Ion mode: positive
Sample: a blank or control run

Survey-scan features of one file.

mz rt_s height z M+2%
183.102 354 1.3e4 - -
118.082 356 3.4e4 - -
151.975 356 1.5e4 - -
336.052 356 1.3e4 - -
252.144 356 1.1e4 - -
141.051 358 8.3e3 - -
244.154 358 6.6e3 - -
137.065 360 1.6e4 - -
139.069 360 1.5e4 - -
96.058 360 9.0e3 - -
208.133 360 8.1e3 - -
112.051 362 7.1e4 - -
332.322 362 1.7e4 - -
124.097 362 1.1e4 - -
202.963 362 9.1e3 - -
118.123 364 4.5e4 - -
212.105 364 3.3e4 - -
261.159 364 1.1e4 - -
181.122 364 1.0e4 - -
128.045 364 9.3e3 - -
359.136 364 8.8e3 - -
214.107 366 1.1e4 - -
244.118 366 1.1e4 - -
163.086 366 1.1e4 - -
125.096 366 1.0e4 - -
119.092 366 9.8e3 - -
143.039 366 8.2e3 - -
134.092 368 2.0e4 - -
111.017 368 1.8e4 - -
153.091 368 1.8e4 - -
133.076 368 1.5e4 - -
107.061 368 1.4e4 - -
346.658 368 1.3e4 - -
113.046 370 6.0e4 - -
212.105 370 2.8e4 - -
185.627 370 1.9e4 - -
171.076 370 1.0e4 - -
182.154 370 1.0e4 - -
179.064 370 9.2e3 - -
118.190 370 8.6e3 - -
